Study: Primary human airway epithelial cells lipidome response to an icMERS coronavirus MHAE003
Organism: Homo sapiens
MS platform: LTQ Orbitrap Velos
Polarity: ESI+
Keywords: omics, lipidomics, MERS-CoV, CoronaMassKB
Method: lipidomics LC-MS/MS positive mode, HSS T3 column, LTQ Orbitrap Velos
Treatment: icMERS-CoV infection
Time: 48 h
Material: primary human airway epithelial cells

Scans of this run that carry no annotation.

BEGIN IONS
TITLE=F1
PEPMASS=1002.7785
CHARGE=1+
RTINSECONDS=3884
415.4895 29
416.5114 20
428.4533 13
532.5555 23
533.6687 10
660.9801 34
695.7822 24
707.7942 15
721.9233 13
985.0238 100
END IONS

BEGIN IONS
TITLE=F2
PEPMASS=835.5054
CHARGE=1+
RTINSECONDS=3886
184.0731 18
264.2683 100
265.2715 38
278.2831 11
282.2789 9
292.2996 55
293.3030 27
652.5989 49
748.4931 12
776.5927 21
END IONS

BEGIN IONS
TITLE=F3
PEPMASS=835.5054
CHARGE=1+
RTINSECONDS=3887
654.8151 100
655.8624 74
656.9258 14
657.9353 13
672.8685 25
673.9629 21
748.7667 13
776.7803 71
777.7894 5
818.0042 7
END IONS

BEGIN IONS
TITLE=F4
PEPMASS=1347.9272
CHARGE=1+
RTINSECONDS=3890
550.7527 35
727.8102 36
735.9672 57
760.6437 40
787.3871 34
1039.3153 37
1246.5938 55
1306.4006 100
1329.9978 75
1330.6411 71
END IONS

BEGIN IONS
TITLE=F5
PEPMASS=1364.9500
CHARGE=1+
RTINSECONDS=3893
493.6787 100
575.6952 38
646.5205 62
656.7003 66
738.8159 78
815.7968 56
1096.1180 86
1224.4590 50
1347.9316 97
1361.1782 42
END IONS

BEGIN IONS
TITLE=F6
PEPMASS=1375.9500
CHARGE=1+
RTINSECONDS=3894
745.7972 32
792.1029 38
815.0510 58
818.1158 40
1244.5443 38
1298.8892 35
1301.0736 37
1302.0488 31
1357.4468 86
1358.4840 100
END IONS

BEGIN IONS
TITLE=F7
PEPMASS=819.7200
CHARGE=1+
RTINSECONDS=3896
184.1380 100
185.1368 26
186.1024 9
634.9055 12
801.9592 16
END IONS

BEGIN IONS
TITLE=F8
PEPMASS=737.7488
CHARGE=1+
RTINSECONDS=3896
481.5500 50
551.7185 11
650.8398 15
677.7173 24
678.6791 12
679.8596 17
681.8495 37
702.5913 100
719.8816 98
720.8496 29
END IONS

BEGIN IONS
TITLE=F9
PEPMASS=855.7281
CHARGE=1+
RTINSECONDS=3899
184.1761 73
713.8832 6
714.9255 100
715.8167 4
796.9865 12
837.9874 30
END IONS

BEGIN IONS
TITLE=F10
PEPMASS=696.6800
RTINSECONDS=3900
282.2793 8
300.2895 10
301.2931 9
310.3105 9
311.3154 9
328.3204 10
329.3242 14
660.6564 12
677.6628 19
678.6670 100
END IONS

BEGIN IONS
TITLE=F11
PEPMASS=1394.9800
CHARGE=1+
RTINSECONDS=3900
523.6626 22
547.6831 27
573.7731 36
782.8507 20
819.2174 40
821.7471 100
822.6927 92
847.7047 28
848.7386 81
874.6958 23
END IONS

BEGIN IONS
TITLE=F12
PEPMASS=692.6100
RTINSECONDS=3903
299.3038 4
317.3800 13
341.4001 32
391.4324 24
657.7814 47
673.8922 5
675.0667 23
675.8143 100
END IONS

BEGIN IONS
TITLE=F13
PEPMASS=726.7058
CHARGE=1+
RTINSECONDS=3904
364.4105 81
390.4175 53
608.9244 25
609.8756 14
668.8879 78
669.7460 25
670.7253 18
707.8696 83
708.8710 100
709.8645 14
END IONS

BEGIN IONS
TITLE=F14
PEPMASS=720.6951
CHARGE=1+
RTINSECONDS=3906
184.1664 46
577.6113 17
579.7680 22
601.8380 28
644.9320 36
662.9027 69
685.9386 18
701.9983 17
702.9602 100
703.9635 41
END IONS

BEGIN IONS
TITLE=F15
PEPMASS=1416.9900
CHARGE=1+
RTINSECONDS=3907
575.6371 43
578.2535 66
698.6040 37
843.7709 62
853.9340 63
870.9333 71
871.8344 71
1075.0713 51
1349.1548 57
1407.4973 100
END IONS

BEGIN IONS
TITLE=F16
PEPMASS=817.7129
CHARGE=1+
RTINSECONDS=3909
184.1483 100
185.1096 12
633.8671 18
800.9530 12
END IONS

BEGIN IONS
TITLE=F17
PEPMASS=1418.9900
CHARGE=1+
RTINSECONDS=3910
547.6976 16
575.8040 15
825.7880 53
826.7522 37
843.7876 76
844.7411 58
853.7821 47
854.7338 31
871.7168 100
872.6941 56
END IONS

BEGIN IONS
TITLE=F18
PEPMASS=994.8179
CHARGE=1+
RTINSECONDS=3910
417.4764 33
432.4685 25
434.5336 38
496.9473 24
498.8212 34
629.8683 41
656.8010 31
740.8776 26
960.0693 32
977.1934 100
END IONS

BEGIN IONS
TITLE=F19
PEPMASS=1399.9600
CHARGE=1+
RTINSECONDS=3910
548.7482 37
549.6299 35
576.8376 36
822.8519 33
823.8112 85
824.8417 100
850.7882 57
851.7910 86
852.8669 81
853.8557 48
END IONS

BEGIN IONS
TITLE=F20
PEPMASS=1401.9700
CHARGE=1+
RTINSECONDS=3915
578.7880 40
818.6302 38
823.9709 36
826.8702 41
849.7919 55
852.8253 51
911.8832 38
1168.6505 65
1272.0887 60
1384.6031 100
END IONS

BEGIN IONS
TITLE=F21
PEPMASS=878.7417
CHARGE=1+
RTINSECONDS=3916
549.6683 62
577.7062 24
587.6784 34
589.6453 29
818.9733 27
819.8923 58
826.0074 32
827.9099 96
843.9371 100
861.0231 67
END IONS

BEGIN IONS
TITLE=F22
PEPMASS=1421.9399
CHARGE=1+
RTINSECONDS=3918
95.0855 6
237.2212 6
256.9581 11
274.9689 100
547.4711 12
573.4864 33
575.5017 33
601.5178 13
END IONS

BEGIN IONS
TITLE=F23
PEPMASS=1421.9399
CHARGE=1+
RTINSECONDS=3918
547.6805 13
573.7072 34
575.7645 34
601.7634 16
821.7080 34
831.7432 5
847.7384 100
848.6466 5
849.7638 96
875.7572 41
END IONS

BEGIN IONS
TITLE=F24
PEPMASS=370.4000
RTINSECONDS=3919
195.1408 19
203.2545 5
216.2622 8
243.2968 5
269.2831 5
295.2147 11
301.1582 100
312.3839 4
329.1637 39
353.2871 31
END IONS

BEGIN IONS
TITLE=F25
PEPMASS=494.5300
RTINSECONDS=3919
439.3098 100
450.7403 67
END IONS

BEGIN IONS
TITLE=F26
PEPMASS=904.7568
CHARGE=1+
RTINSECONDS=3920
575.7255 30
587.6982 20
605.7589 13
615.7028 16
755.8690 11
851.9983 32
853.9685 100
869.9858 79
887.0769 40
887.9768 27
END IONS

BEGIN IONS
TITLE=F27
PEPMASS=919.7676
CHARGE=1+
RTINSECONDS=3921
549.7657 6
802.9332 5
817.9259 8
826.0649 6
859.7665 20
860.9993 27
884.4283 6
901.4415 17
902.0795 100
903.1105 8
END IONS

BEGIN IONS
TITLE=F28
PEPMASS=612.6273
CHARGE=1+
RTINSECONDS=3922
191.2214 27
355.1739 53
356.2154 40
357.1802 100
547.7083 24
577.7782 17
579.3036 15
593.7847 20
594.8286 57
595.7864 30
END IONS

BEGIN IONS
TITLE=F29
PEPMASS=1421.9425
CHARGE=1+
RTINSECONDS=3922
574.7119 34
575.7125 34
576.7024 30
822.6954 31
847.7517 71
848.7341 100
849.7441 95
850.7410 94
851.7367 35
876.7545 40
END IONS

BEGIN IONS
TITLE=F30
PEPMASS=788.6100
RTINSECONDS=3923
184.1563 100
364.4211 35
365.4313 36
366.4216 12
392.4532 33
393.4457 36
603.7419 54
647.8550 33
769.9399 17
770.9139 28
END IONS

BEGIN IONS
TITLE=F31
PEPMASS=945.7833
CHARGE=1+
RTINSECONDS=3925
843.8214 5
887.0574 7
888.1036 6
910.0372 6
910.9417 5
911.9535 5
914.1879 5
927.4480 17
928.0590 100
929.0048 12
END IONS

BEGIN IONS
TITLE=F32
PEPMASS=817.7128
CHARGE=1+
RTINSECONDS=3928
184.1787 100
185.1518 6
632.8259 15
676.8721 14
799.9489 13
END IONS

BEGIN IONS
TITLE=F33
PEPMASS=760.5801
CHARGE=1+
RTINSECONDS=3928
184.1148 100
364.3599 31
369.4159 7
392.4214 24
397.4903 11
741.9647 6
742.9136 19
END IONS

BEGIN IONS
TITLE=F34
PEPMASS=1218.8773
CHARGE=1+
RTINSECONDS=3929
347.4297 23
605.7491 42
614.6854 38
714.0785 29
715.1562 34
839.0480 28
1055.1000 58
1073.3361 24
1201.4922 100
1212.5809 32
END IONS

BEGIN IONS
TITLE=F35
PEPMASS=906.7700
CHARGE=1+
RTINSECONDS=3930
493.5573 30
519.5505 31
549.6740 11
577.7109 32
589.7023 24
615.7228 23
757.8782 12
853.9895 26
872.0229 100
889.0417 25
END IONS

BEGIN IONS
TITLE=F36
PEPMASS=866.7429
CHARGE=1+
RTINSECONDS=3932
120.9659 17
146.9815 41
184.0732 79
207.9977 100
264.2689 12
659.5928 32
661.6066 14
681.5743 13
683.6570 42
807.6477 31
END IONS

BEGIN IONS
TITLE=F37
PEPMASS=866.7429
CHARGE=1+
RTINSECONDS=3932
208.0371 5
659.8008 9
681.7960 11
683.8833 7
686.9692 16
704.9786 5
779.8239 9
806.8101 16
807.8665 92
848.9642 100
END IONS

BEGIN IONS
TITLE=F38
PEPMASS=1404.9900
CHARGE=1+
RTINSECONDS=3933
716.0157 100
829.0010 45
924.9634 47
1039.1498 45
1191.1748 44
1217.9911 41
1343.5697 46
1370.0084 48
1386.6702 65
1387.9708 96
END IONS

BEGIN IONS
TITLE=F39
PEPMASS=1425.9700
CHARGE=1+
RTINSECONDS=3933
575.7365 33
576.7773 48
577.7295 41
847.6925 41
848.7723 45
849.7299 74
850.7179 100
851.7157 90
852.7208 54
879.8800 27
END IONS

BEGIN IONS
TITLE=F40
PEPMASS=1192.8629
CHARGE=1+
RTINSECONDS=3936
576.8555 28
590.9223 50
634.6731 40
707.0513 38
961.0715 41
1078.0594 30
1133.5017 38
1161.1012 58
1174.9220 100
1175.6583 77
END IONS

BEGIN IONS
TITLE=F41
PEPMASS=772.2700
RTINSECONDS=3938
149.0447 44
167.0553 18
184.0731 96
221.0840 100
225.0427 63
239.0945 64
281.0508 26
295.1028 51
299.0614 47
369.1214 28
END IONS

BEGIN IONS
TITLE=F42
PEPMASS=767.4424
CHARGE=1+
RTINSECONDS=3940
340.1330 17
393.4627 100
626.7535 6
637.0463 10
707.8096 11
711.7739 38
723.6340 6
749.0239 27
749.8656 60
750.6177 45
END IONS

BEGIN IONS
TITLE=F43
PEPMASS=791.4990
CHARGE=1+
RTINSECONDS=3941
322.2094 59
323.2286 18
437.2918 22
607.7782 100
668.8544 36
695.0209 18
733.9021 15
774.1072 31
775.0684 67
775.7415 80
END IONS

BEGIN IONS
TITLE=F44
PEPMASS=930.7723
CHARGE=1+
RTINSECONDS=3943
601.7533 16
603.7556 20
613.7441 12
631.7343 53
878.0383 27
880.0149 77
896.0175 100
912.3018 14
913.1027 54
914.0247 33
END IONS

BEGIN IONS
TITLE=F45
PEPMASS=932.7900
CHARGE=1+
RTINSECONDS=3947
479.5493 13
519.6147 41
603.7542 27
615.7489 33
783.8782 14
870.0052 15
880.1460 29
882.1423 15
898.0087 100
915.1071 50
END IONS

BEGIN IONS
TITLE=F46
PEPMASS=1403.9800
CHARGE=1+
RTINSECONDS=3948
815.9435 31
828.0175 28
833.7314 24
984.6924 23
1039.4403 30
1131.1864 36
1250.2745 24
1322.3364 27
1386.5822 100
1387.7533 30
END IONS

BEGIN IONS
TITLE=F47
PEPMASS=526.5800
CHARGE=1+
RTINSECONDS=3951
507.8525 100
508.8419 11
END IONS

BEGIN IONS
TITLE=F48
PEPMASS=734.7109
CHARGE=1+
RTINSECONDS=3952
184.1391 68
463.6548 32
465.6614 16
519.6317 100
547.7749 14
658.9213 29
676.8118 47
716.0159 13
716.9644 49
717.8958 34
END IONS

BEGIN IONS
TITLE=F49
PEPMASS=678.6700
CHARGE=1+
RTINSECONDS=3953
578.8090 11
620.8305 6
659.9196 16
660.9063 100
661.8040 19
END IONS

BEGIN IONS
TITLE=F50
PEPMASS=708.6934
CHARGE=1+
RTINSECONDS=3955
409.4564 5
437.5327 6
632.9623 5
650.7938 9
672.9216 8
689.9911 11
690.9069 100
691.8319 7
END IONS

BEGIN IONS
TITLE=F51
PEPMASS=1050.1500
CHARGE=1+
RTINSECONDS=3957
524.5761 50
525.5798 100
526.5830 47
END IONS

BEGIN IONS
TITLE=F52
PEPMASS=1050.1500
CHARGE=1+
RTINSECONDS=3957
524.7933 66
525.7627 100
526.7351 33
END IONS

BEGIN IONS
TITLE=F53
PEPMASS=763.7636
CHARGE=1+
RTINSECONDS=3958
184.1072 35
527.7877 17
578.7021 100
622.8920 44
658.9097 29
676.8280 42
731.9860 21
745.0826 24
746.0013 76
746.9486 40
END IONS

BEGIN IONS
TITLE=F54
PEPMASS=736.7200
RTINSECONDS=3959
184.1830 16
465.5303 15
492.7614 15
520.7343 16
521.7380 22
660.9196 12
678.9758 21
701.8394 71
718.7600 100
719.8098 50
END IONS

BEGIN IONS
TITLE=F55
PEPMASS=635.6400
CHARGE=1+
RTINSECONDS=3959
264.2683 52
265.2717 100
266.2750 62
267.2789 14
268.2996 19
269.3031 15
283.2822 23
284.2852 17
617.6392 22
635.6423 12
END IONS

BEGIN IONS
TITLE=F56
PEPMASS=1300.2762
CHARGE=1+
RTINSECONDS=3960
643.5422 30
711.5306 37
723.9228 21
776.7266 79
777.3608 25
1001.9741 24
1184.5684 24
1242.8242 25
1282.4476 100
1283.5684 36
END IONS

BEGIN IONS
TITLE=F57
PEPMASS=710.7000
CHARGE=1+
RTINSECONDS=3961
95.0857 5
167.0843 5
204.1068 5
299.9475 5
354.0649 5
390.1257 5
598.4434 20
653.5010 11
654.5079 100
672.6186 6
END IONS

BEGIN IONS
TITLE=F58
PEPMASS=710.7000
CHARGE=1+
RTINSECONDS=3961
468.6945 6
482.7159 6
495.6964 6
653.1594 17
653.8337 29
654.7645 100
655.7627 9
691.9642 30
692.9812 43
693.9496 9
END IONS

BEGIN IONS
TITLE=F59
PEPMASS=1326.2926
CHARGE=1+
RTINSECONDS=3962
675.9780 34
712.6621 39
740.9009 36
766.0459 33
775.8921 67
777.0070 36
779.2159 44
868.3557 33
1281.5863 41
1308.5328 100
END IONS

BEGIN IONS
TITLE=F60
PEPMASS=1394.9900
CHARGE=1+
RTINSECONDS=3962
547.7472 39
794.0426 41
819.5835 53
821.8015 42
833.8979 40
872.0720 47
972.9292 41
1000.9998 41
1335.4606 63
1377.6376 100
END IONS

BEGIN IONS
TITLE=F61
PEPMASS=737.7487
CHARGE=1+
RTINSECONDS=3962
651.9698 21
661.9685 6
676.1489 6
678.3400 8
680.9205 14
682.6677 15
702.9963 11
703.8632 17
720.9364 100
721.9515 17
END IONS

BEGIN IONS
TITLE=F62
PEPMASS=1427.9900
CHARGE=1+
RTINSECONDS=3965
575.7673 11
576.6555 28
577.7229 21
578.7266 13
849.7672 22
850.7548 58
851.7587 100
852.7388 79
853.7178 30
879.7302 9
END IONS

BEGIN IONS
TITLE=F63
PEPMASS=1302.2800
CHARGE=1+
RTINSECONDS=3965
532.9813 67
660.6178 69
699.2240 57
699.9413 53
714.9238 76
715.7450 60
1011.2620 87
1241.1742 61
1256.5981 60
1284.3763 100
END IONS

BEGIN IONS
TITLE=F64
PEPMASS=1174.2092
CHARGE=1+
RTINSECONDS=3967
561.6519 7
567.7009 6
570.5759 7
587.6213 10
613.7008 6
650.9015 100
669.7289 7
1013.0575 6
1142.3370 19
1156.3502 20
END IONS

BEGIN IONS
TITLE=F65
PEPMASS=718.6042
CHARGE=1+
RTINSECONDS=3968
184.0732 100
524.5759 29
577.5178 7
END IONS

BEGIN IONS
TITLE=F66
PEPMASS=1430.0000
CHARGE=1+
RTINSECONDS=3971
576.9204 66
578.4926 100
824.7877 43
852.7931 91
853.7684 94
855.5708 73
1279.7819 47
1369.4550 46
1388.5154 47
1423.5364 69
END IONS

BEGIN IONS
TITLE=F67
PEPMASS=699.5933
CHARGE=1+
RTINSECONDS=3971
357.3980 53
358.4053 11
375.4057 17
429.4384 100
430.4216 27
681.7618 55
682.7985 22
END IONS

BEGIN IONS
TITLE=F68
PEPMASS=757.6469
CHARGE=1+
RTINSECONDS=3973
184.2043 10
364.3865 9
505.5783 8
672.8849 11
697.9713 8
698.9346 20
699.8539 91
722.0629 7
738.8987 18
739.9712 100
END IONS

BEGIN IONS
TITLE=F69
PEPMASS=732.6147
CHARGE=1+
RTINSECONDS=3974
102.9848 24
120.9953 100
184.0731 82
193.0162 17
END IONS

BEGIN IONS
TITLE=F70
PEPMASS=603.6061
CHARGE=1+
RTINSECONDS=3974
295.2632 9
321.3794 10
351.4330 15
435.5327 14
463.6815 13
491.7287 10
505.7069 11
519.7101 15
547.7868 9
585.8167 100
END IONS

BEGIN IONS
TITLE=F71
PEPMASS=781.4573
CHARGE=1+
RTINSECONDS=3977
293.3203 4
340.1411 71
390.3448 7
406.2198 9
408.2909 12
762.7452 10
763.7495 37
764.6204 100
END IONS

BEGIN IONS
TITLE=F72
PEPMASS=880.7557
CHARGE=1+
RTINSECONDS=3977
549.6636 50
551.6958 36
577.7253 39
589.6797 48
597.6750 48
739.8890 44
829.9463 100
845.9718 68
862.0525 36
863.0227 91
END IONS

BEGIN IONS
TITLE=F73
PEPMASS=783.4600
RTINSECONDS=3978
340.1493 18
342.1347 15
599.7672 15
723.7266 100
724.7561 51
725.7985 11
726.8179 13
764.8877 29
765.7820 62
766.7021 29
END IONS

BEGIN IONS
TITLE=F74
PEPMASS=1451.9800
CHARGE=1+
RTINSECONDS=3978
95.0855 6
256.9578 13
274.9689 100
275.9724 7
575.5018 17
576.5053 23
577.5054 7
601.5170 13
602.5203 19
603.5265 11
END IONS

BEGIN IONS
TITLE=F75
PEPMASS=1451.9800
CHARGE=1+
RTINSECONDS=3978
575.7260 32
576.7413 32
601.7555 28
602.7776 35
849.7688 74
850.7620 93
875.8007 71
876.8018 100
877.7889 51
878.7922 27
END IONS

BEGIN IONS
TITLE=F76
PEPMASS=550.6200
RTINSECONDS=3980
95.0855 5
284.2947 100
294.3152 4
300.3257 6
532.5849 5
END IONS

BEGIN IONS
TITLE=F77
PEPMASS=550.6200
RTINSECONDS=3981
531.7861 14
532.8157 100
533.8013 17
END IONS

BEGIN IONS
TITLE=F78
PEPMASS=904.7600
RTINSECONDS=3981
575.7963 14
577.7991 30
603.7831 90
605.7487 28
631.6028 22
851.9819 18
854.0186 40
870.0284 100
887.0858 49
888.0096 46
END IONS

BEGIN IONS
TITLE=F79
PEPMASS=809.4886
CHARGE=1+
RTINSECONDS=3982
536.6375 29
552.6318 22
684.9531 29
711.8673 55
749.7378 49
750.8442 100
753.8751 49
791.0081 36
791.9247 84
792.8987 23
END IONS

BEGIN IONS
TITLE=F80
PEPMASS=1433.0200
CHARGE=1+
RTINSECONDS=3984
549.0679 80
576.0803 52
849.9438 41
858.7869 79
870.6055 41
872.9313 57
1135.4121 40
1394.7242 58
1414.5422 63
1415.5114 100
END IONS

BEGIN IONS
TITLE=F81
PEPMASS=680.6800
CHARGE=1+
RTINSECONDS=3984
266.2844 9
267.2877 8
284.2950 14
285.2984 15
295.3192 8
312.3262 10
313.3297 14
644.6575 8
661.6692 38
662.6696 100
END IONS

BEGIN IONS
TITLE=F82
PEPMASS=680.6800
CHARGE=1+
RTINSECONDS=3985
661.9631 100
662.8704 36
END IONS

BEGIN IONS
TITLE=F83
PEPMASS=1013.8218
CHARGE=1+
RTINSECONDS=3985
278.2853 6
306.3167 6
339.2893 85
355.3315 20
376.2609 34
530.5649 8
577.5667 100
595.5755 6
603.5812 6
675.5436 87
END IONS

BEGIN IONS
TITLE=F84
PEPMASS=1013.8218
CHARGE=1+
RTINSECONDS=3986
339.4098 5
561.7234 18
577.7861 7
595.8749 5
675.7687 100
701.8113 5
703.9194 5
773.8109 6
996.1038 32
END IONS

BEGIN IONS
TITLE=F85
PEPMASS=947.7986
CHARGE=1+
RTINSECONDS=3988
615.8591 4
854.0868 6
872.2977 6
890.1238 4
929.9606 100
931.0148 9
END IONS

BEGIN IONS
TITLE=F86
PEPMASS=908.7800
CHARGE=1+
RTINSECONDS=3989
524.8488 16
551.7198 56
579.7490 16
589.6931 94
828.0178 23
856.0851 18
858.0421 36
874.0133 53
891.1023 100
892.0472 18
END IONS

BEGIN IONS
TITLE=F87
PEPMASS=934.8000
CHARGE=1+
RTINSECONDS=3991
577.7230 55
589.6726 41
615.6909 56
757.8604 13
854.0850 31
856.0698 13
872.0024 38
884.0300 18
900.0406 33
917.0884 100
END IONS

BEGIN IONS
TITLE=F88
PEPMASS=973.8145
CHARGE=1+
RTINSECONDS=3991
615.7571 8
898.1877 10
911.2208 5
913.5243 6
916.3931 6
938.2882 5
941.1887 7
955.3749 20
956.1498 100
957.1302 9
END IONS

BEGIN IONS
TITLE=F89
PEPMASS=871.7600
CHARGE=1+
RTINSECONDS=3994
184.1322 100
185.0952 9
559.6265 7
577.7300 8
587.7745 7
589.6899 7
615.6896 71
686.8064 9
852.9736 7
853.9994 55
END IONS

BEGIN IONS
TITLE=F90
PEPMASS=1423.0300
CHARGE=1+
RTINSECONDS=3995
573.7289 26
574.6943 29
575.7864 27
576.7495 40
821.6086 29
847.7074 100
848.7422 77
849.7615 73
850.6720 50
876.7622 39
END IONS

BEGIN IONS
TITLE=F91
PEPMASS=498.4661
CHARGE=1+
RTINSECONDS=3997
479.6642 100
480.7183 92
END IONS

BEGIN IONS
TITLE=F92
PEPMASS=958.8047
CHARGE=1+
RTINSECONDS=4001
575.7394 19
577.7424 16
603.8105 23
641.7404 18
659.7860 22
906.0676 26
908.0424 100
924.0659 69
940.3053 19
941.1110 52
END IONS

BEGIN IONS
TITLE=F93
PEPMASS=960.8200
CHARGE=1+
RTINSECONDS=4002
603.7869 37
615.7793 72
783.9474 15
880.0444 34
882.0133 15
898.0353 53
910.1361 13
926.0884 35
943.1562 100
944.1158 29
END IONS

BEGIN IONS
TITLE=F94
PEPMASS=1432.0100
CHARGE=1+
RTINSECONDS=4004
391.7542 29
816.7128 26
847.9012 25
854.7156 48
855.7908 26
893.8451 39
905.1693 37
1131.0546 25
1376.5463 26
1414.6716 100
END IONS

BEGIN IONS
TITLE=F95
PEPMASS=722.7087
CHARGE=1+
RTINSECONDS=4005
453.5299 9
664.8328 7
686.8287 7
704.2614 7
704.9487 100
705.8419 10
END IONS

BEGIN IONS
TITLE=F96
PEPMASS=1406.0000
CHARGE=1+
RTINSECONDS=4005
667.8298 21
776.8740 27
803.9753 26
831.8700 34
1068.6074 25
1124.2141 20
1151.1843 18
1345.0524 42
1387.7716 25
1388.8838 100
END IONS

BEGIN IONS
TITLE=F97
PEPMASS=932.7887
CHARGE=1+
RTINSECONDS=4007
577.8354 6
603.7615 21
615.7029 29
783.9607 6
880.0228 22
881.9963 50
897.9957 100
898.8192 7
915.0273 51
916.0991 10
END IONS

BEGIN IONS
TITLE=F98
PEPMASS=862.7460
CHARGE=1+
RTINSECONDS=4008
549.6947 61
563.6671 96
565.6680 32
575.7101 31
589.7108 53
591.7029 61
617.7260 26
828.0405 8
845.1770 20
846.0465 100
END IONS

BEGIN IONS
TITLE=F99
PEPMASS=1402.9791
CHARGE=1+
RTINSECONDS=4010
408.3696 37
577.6550 28
659.7886 33
825.6541 40
841.4335 31
853.7301 28
867.1035 37
881.1603 46
1084.9646 29
1386.6260 100
END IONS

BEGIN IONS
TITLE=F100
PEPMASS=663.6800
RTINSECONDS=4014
439.2005 5
495.2647 61
551.3278 100
607.3906 53
END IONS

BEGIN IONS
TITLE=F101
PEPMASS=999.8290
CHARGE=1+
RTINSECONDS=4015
578.7449 10
592.7807 11
605.8701 11
883.0844 11
940.2864 15
942.1632 10
964.1642 9
968.1956 15
981.2085 16
982.1943 100
END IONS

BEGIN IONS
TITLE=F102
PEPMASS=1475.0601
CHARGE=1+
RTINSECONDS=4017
278.9404 100
296.9505 61
575.5034 33
576.5078 28
603.5364 30
604.5387 31
871.4434 32
872.4573 24
899.4830 26
900.4827 33
END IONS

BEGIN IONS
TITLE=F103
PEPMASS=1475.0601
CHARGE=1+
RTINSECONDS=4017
575.8062 20
603.7470 12
853.6698 64
854.7230 30
871.7563 99
872.7772 62
881.7225 75
882.7148 42
899.8022 100
900.7598 55
END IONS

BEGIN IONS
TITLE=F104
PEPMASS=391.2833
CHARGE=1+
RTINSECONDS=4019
149.0705 100
167.0702 18
261.2547 18
279.2475 85
END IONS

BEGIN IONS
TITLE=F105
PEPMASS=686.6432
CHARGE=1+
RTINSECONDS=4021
385.7180 11
429.3294 16
430.2752 13
431.2615 33
523.6769 12
628.7878 13
651.8634 46
667.9348 31
668.9271 100
669.8726 82
END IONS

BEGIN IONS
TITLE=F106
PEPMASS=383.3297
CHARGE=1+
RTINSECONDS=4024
109.1102 55
135.1581 35
149.1630 44
157.1422 100
161.2076 53
239.2488 46
257.2453 34
285.3206 44
323.3234 44
327.1653 82
END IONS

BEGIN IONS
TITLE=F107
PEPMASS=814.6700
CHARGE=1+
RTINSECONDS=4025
184.1468 24
364.4088 60
390.4479 10
392.4519 100
629.7754 13
796.1730 4
796.9697 37
END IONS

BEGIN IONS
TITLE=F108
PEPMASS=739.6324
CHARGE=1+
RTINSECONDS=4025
495.7338 11
496.6864 15
522.7115 11
523.6770 14
524.7314 15
608.9156 56
627.8471 13
683.8232 100
721.9672 41
722.8604 13
END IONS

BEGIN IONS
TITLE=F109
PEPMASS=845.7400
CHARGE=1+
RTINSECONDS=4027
184.1715 100
185.1594 5
589.7229 25
659.9612 5
660.8616 33
704.8937 14
828.0208 22
END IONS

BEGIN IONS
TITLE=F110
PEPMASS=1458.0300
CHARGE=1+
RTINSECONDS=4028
577.6061 48
851.7719 53
852.6431 100
853.7632 65
854.8583 60
879.8712 89
880.9249 81
881.7559 84
883.9413 71
1439.7358 86
END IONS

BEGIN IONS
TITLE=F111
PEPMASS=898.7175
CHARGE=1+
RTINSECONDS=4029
184.1142 100
184.7989 13
615.6759 52
616.7139 89
641.8154 15
642.7678 13
713.9041 19
880.1293 27
881.1033 38
881.9520 13
END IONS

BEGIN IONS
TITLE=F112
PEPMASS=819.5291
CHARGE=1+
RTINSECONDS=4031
184.1081 64
185.1512 19
322.1049 69
634.8275 100
699.9564 21
721.9580 16
762.0565 18
801.1030 77
802.0522 94
802.7592 75
END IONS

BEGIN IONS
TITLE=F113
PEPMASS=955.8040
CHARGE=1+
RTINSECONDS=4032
533.7067 21
561.6737 65
562.7199 33
714.8578 32
715.7892 19
853.7838 25
896.0607 17
937.0824 58
938.0879 100
939.1031 16
END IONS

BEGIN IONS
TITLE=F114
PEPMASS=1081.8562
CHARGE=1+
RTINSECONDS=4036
470.5474 46
494.6047 20
507.6943 17
521.6911 17
603.8059 21
1049.2780 22
1050.2719 53
1063.2253 52
1064.2345 100
1065.0275 15
END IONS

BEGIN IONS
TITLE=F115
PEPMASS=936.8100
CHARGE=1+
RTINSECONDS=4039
603.7421 23
605.8371 20
617.7682 55
618.7286 19
619.8250 32
884.0406 42
886.0790 100
902.0928 94
918.1978 17
919.1078 81
END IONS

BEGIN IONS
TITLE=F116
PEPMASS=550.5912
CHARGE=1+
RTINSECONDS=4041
532.8461 100
533.8058 27
END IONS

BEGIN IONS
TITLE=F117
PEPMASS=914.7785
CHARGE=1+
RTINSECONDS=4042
575.7123 46
601.7509 10
615.6984 49
617.8160 13
641.8117 8
643.7623 29
880.1139 15
896.3041 9
897.0969 26
898.0106 100
END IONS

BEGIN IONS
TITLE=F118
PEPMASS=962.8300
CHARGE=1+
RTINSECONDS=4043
95.0854 100
121.1013 53
135.1149 46
339.2895 41
463.1161 37
495.9402 39
577.5085 49
603.5286 58
695.4325 43
886.1342 40
END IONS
